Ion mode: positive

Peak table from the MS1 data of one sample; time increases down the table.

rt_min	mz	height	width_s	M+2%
17.56	675.676	1.3e1	5	-
17.56	525.520	9.1e0	6	-
17.56	612.536	5.1e0	4	-
17.57	610.634	2.5e1	8	-
17.57	574.545	2.0e1	5	-
17.57	609.625	1.8e1	4	-
17.57	136.023	1.1e1	11	-
17.57	393.324	8.8e0	4	-
17.58	524.523	2.4e1	3	-
17.59	215.128	2.1e1	8	-
17.59	399.307	1.3e1	5	-
17.59	494.457	1.0e1	3	-
17.60	413.269	3.0e1	4	-
17.60	634.628	2.9e1	5	-
17.60	112.094	1.2e1	5	-
17.60	197.976	8.1e0	5	-
17.60	311.220	6.1e0	4	-
17.61	594.587	3.3e1	3	-
17.61	618.586	3.0e1	4	-
17.61	468.112	2.4e1	3	-
17.61	301.163	9.1e0	6	-
17.61	566.570	2.4e1	3	-
17.61	548.524	2.0e1	5	-
17.61	294.942	9.1e0	6	-
17.62	554.568	2.4e1	4	-
17.62	575.419	1.3e1	5	-
17.62	534.500	1.1e1	7	-
17.62	703.672	8.1e0	5	-
17.62	541.543	7.1e0	3	-
17.63	734.803	3.1e1	6	-
17.63	145.988	2.7e1	5	-
17.63	574.528	2.3e1	4	-
17.63	645.610	1.6e1	6	-
17.63	665.681	9.1e0	5	-
17.64	646.636	3.0e1	3	-
17.64	562.534	2.3e1	6	-
17.64	602.571	2.2e1	6	-
17.64	877.859	1.5e1	3	-
17.64	443.349	1.5e1	5	-
17.64	676.709	1.4e1	4	-
17.64	809.851	1.4e1	7	-
17.64	487.373	1.1e1	3	-
17.65	636.654	2.3e1	3	-
17.65	304.983	1.8e1	10	-
17.65	1006.772	1.2e1	4	-
17.65	252.875	7.8e0	5	-
17.66	632.620	3.0e1	4	-
17.66	129.989	2.9e1	8	-
17.66	401.946	2.0e1	6	-
17.66	102.093	1.9e1	3	-
17.66	705.819	1.3e1	7	-
17.66	598.825	9.8e0	3	-
17.66	509.487	8.1e0	5	-
17.67	660.636	2.2e1	8	-
17.67	663.654	1.5e1	5	-
17.67	232.020	1.4e1	8	-
17.67	469.933	3.4e1	6	-
17.67	702.884	2.9e1	4	-
17.67	662.665	2.3e1	3	-
17.68	605.906	1.9e1	3	-
17.68	642.591	1.8e1	4	-
17.68	938.771	1.4e1	6	-
17.68	501.865	7.1e0	2	-
17.69	622.630	3.4e1	6	-
17.69	508.484	1.7e1	4	-
17.70	606.600	3.6e1	4	-
17.70	562.544	2.6e1	3	-
17.70	548.519	2.2e1	7	-
17.70	560.534	1.6e1	9	-
17.70	587.521	1.3e1	3	-
17.71	524.526	2.9e1	5	-
17.72	564.552	3.5e1	10	-
17.72	534.502	2.1e1	6	-
17.72	773.822	1.8e1	6	-
17.72	658.613	1.5e1	10	-
17.72	741.875	1.5e1	5	-
17.72	511.497	1.3e1	5	-
17.72	141.958	9.1e0	10	-
17.72	616.583	2.5e1	5	-
17.72	147.934	7.1e0	4	-
17.73	608.608	3.1e1	4	-
17.73	660.652	2.6e1	13	-
17.73	621.623	2.4e1	5	-
17.73	607.602	2.3e1	7	-
17.73	581.586	2.0e1	4	-
17.73	339.349	2.0e1	5	-
17.74	562.540	2.5e1	4	-
17.74	644.614	2.2e1	3	-
17.74	236.978	1.0e1	6	-
17.75	592.575	3.2e1	5	-
17.75	630.598	1.9e1	3	-
17.75	611.645	1.9e1	4	-
17.75	605.900	1.3e1	4	-
17.76	362.934	3.3e1	3	-
17.76	620.606	3.3e1	4	-
17.76	624.645	3.1e1	4	-
17.76	676.672	1.9e1	6	-
17.76	124.090	9.1e0	3	-
17.77	552.562	3.7e1	4	-
17.77	566.579	3.2e1	4	-
